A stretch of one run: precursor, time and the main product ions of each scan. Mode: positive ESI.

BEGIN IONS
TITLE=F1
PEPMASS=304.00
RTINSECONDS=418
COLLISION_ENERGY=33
110.94 2
199.14 21
272.13 1
285.18 2
286.22 14
286.92 100
END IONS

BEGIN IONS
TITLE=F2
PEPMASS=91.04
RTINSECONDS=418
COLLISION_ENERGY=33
61.89 2
71.88 2
72.98 7
73.90 2
90.99 100
END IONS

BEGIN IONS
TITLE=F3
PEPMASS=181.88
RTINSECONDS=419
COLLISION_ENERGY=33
132.98 49
133.99 100
134.96 39
135.98 5
148.87 2
160.82 2
161.91 3
162.97 4
163.85 9
164.93 1
END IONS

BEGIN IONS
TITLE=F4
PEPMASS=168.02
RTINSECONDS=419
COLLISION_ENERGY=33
83.90 20
84.83 7
121.05 31
122.06 19
134.95 6
138.87 15
139.99 19
149.06 31
149.94 100
150.98 52
END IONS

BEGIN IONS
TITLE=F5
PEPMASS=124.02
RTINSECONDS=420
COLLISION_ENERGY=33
56.86 1
67.88 8
78.97 2
94.87 3
105.21 2
106.23 8
106.92 100
123.92 74
END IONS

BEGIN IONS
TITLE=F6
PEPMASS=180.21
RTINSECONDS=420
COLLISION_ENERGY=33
131.99 5
132.99 71
133.99 100
135.04 20
146.84 2
150.97 3
152.05 2
160.87 7
161.87 11
163.09 54
END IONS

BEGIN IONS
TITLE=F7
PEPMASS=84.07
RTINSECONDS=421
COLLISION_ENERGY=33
83.88 100
END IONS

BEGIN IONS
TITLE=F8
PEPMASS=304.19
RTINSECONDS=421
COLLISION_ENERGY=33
111.03 2
199.05 17
286.01 11
286.87 100
END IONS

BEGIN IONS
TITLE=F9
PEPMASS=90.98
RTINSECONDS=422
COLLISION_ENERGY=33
61.98 2
72.90 4
90.93 100
END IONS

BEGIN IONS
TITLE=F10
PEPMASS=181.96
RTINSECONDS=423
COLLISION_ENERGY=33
132.97 50
134.01 100
134.98 40
135.98 4
160.82 2
161.91 3
162.98 5
163.81 15
164.97 2
END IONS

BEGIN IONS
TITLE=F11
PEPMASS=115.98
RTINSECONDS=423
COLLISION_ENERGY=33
55.97 1
69.99 1
73.99 2
83.87 100
86.81 3
87.95 3
96.90 11
97.98 3
98.92 3
115.98 69
END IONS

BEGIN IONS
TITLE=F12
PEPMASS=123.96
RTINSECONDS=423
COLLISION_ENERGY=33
56.91 2
67.83 9
78.89 1
94.88 3
105.15 1
106.05 6
106.86 100
123.96 79
END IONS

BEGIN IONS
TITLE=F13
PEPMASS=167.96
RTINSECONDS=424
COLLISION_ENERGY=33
83.97 52
84.88 10
121.00 44
122.01 20
123.07 7
138.98 18
140.03 31
149.15 49
149.99 100
151.05 64
END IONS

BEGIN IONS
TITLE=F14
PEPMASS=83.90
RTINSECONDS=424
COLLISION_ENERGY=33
82.99 1
83.80 100
END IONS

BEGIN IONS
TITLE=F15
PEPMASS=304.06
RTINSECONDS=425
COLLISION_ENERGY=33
110.82 1
199.07 19
285.73 5
286.84 100
END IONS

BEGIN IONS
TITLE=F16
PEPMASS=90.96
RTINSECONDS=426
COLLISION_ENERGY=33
72.90 6
91.00 100
END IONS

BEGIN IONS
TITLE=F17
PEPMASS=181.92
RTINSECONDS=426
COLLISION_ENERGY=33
132.95 48
134.00 100
134.96 40
135.95 5
148.90 1
160.93 2
162.01 4
163.21 8
163.85 16
165.02 2
END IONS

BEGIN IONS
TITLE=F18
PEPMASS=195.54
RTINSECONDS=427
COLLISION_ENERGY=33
134.00 9
135.06 8
148.83 11
163.02 100
163.95 17
167.05 13
168.20 5
177.04 41
178.09 40
179.09 15
END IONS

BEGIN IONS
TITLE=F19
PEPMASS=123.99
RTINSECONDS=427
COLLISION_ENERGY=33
56.77 2
67.89 8
78.82 2
94.93 2
105.14 1
106.21 9
106.81 100
124.00 67
END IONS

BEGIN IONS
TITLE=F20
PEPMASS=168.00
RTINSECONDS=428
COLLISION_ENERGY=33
83.91 23
84.81 8
120.85 46
121.93 24
123.02 10
138.99 14
140.03 29
148.92 30
149.91 100
150.89 59
END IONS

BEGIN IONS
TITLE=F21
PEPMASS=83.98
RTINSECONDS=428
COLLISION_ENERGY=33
83.93 100
END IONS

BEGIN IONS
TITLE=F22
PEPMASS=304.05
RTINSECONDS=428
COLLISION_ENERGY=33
111.07 2
199.13 20
285.43 4
286.29 12
286.91 100
END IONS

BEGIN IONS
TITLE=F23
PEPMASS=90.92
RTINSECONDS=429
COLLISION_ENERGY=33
61.90 4
72.88 9
90.95 100
END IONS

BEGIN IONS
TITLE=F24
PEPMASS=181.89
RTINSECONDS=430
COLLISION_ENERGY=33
133.07 51
134.09 100
135.08 39
136.05 5
160.92 2
161.97 3
163.12 6
163.97 17
165.03 2
180.09 1
END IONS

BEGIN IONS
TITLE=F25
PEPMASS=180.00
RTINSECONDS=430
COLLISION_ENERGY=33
123.04 6
131.83 15
132.95 84
134.00 77
134.91 22
151.04 9
160.92 16
162.00 24
163.06 100
180.13 4
END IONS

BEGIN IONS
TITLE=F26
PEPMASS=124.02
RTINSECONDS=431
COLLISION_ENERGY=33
56.80 1
67.83 8
78.93 2
94.85 3
105.09 1
106.15 6
106.97 100
123.95 74
END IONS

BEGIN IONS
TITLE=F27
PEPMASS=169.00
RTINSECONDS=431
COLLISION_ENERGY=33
84.90 5
121.92 8
123.12 7
124.98 3
133.09 2
140.12 18
141.04 100
149.84 24
150.95 62
151.91 16
END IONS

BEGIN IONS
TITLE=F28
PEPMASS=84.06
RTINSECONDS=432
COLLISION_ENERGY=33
82.91 1
83.82 100
END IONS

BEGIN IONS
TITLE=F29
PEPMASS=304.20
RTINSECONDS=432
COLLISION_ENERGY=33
111.05 2
198.56 2
199.20 16
285.34 2
286.13 8
286.80 100
END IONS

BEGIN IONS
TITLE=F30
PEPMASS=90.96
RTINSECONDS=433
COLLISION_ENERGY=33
61.93 2
73.04 10
73.90 2
90.93 100
END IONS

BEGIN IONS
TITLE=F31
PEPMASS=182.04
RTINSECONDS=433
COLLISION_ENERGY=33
105.00 2
132.92 49
133.97 100
135.01 39
135.89 6
160.83 2
161.98 3
163.05 6
163.83 29
164.98 2
END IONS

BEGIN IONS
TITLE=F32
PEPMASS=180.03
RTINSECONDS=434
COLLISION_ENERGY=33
122.91 5
132.06 13
133.03 79
134.07 83
135.12 22
150.87 7
160.97 15
162.04 25
163.05 100
180.10 3
END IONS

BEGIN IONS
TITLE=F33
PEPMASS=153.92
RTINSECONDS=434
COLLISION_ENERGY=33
93.05 1
94.98 2
106.95 5
109.00 4
124.97 4
125.99 3
134.98 25
135.78 100
136.95 4
153.92 4
END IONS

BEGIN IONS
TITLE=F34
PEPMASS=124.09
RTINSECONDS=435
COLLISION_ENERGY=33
56.84 1
67.83 7
78.91 1
94.91 2
104.89 1
106.10 6
107.05 100
123.83 61
END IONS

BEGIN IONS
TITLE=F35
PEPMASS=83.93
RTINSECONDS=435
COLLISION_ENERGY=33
54.97 1
83.74 100
END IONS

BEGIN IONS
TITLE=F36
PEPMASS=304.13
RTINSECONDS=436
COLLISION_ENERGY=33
111.04 1
199.08 15
285.36 3
286.87 100
END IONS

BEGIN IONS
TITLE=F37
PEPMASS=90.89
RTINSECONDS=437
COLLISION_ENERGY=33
61.78 4
72.98 12
90.94 100
END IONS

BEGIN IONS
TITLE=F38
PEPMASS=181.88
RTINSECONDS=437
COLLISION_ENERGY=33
133.08 52
134.07 100
134.99 37
135.96 5
160.97 2
162.03 3
163.23 7
163.95 15
165.09 2
END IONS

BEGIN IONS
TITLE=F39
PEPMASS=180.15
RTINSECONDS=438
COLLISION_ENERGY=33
123.16 2
131.98 6
132.98 83
133.95 100
135.01 23
151.06 4
160.91 9
161.90 16
162.96 72
180.11 3
END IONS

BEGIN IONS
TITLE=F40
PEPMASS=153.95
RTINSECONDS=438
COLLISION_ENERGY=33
94.90 2
106.98 4
108.11 2
109.06 4
124.89 5
125.98 3
135.23 35
135.94 100
137.01 4
153.89 4
END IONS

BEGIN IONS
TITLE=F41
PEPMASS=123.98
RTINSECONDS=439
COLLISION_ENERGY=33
56.94 1
67.83 7
78.91 2
94.95 5
105.01 2
105.82 5
106.89 100
123.94 73
END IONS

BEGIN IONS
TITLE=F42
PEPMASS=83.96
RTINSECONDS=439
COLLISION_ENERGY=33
54.91 1
83.81 100
END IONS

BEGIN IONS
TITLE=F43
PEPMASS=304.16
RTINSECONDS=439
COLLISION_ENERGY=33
111.08 2
199.14 22
286.12 17
286.93 100
END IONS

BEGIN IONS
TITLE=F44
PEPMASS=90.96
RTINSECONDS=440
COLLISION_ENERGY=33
61.91 2
72.07 2
72.91 12
90.96 100
END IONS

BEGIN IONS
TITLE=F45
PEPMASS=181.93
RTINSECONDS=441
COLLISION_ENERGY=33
132.98 50
133.99 100
135.06 40
136.01 4
160.84 2
161.89 3
163.00 6
163.94 23
164.93 2
180.07 1
END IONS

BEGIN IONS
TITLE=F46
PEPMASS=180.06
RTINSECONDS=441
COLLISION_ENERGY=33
123.01 4
132.02 11
133.01 84
134.05 99
135.16 23
150.84 7
160.91 12
161.94 20
162.98 100
180.02 3
END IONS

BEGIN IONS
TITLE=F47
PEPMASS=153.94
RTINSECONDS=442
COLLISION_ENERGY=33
94.90 2
106.98 4
108.98 3
120.95 2
124.95 4
125.98 2
134.97 19
135.89 100
136.91 3
153.94 3
END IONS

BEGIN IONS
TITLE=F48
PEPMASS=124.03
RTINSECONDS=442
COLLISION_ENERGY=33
56.92 1
67.78 7
79.00 2
94.82 3
106.06 6
106.92 100
123.93 63
END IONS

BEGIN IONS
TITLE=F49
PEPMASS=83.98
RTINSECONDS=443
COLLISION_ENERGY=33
83.89 100
END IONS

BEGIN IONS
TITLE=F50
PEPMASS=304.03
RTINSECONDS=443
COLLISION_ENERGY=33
110.95 2
199.14 21
285.36 3
286.35 20
286.98 100
END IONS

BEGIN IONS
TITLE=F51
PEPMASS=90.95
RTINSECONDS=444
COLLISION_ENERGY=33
59.00 1
62.95 1
72.97 10
73.97 3
90.82 100
END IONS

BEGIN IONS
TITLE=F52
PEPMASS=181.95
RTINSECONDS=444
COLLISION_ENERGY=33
133.07 47
134.02 100
135.04 36
136.08 5
160.96 2
162.00 3
163.22 6
163.92 20
165.06 2
END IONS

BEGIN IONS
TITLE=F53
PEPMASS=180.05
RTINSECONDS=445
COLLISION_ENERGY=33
123.05 4
132.18 14
133.04 82
134.04 90
135.12 23
151.00 7
151.94 4
160.97 14
162.07 27
163.05 100
END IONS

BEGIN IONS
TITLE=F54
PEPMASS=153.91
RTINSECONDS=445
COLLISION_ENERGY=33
95.02 2
106.98 4
109.01 3
110.99 1
125.01 4
125.98 3
134.96 22
135.84 100
136.89 3
154.12 3
END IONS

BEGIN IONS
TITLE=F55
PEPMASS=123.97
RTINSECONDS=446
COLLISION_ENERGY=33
56.91 2
67.89 9
78.96 2
94.95 3
106.16 8
106.88 100
123.98 74
END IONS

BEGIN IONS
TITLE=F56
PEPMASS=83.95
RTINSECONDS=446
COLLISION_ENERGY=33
83.80 100
END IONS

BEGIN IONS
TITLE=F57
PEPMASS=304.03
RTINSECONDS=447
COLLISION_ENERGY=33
111.03 1
198.93 19
286.14 22
287.06 100
END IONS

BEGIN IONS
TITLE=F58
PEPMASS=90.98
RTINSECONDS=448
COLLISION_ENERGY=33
62.00 2
72.85 11
90.89 100
END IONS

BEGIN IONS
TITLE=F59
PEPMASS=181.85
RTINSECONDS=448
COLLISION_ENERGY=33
132.99 44
134.00 100
134.93 37
136.06 4
160.91 2
161.92 3
163.10 6
163.92 22
164.96 2
END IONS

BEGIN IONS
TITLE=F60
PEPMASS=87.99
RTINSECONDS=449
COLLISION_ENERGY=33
86.92 14
87.94 100
END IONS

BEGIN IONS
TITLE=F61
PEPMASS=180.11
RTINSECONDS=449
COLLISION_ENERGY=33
132.17 12
133.04 75
134.07 100
135.04 24
150.94 4
152.13 3
160.95 12
162.15 24
163.05 75
180.01 3
END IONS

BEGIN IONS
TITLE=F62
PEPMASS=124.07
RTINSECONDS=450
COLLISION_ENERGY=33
56.76 2
67.40 2
68.03 9
78.84 1
95.00 2
96.00 1
106.35 22
107.07 100
123.91 86
END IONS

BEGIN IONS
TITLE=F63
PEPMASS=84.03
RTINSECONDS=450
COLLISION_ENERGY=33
66.00 1
83.85 100
END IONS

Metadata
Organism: Nicotiana tabacum
Run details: strain: White Burley; method: LC-MS positive ion mode, Thermo LTQ; material: leaf
Dataset: M-CMV infected Nicotiana tabacum
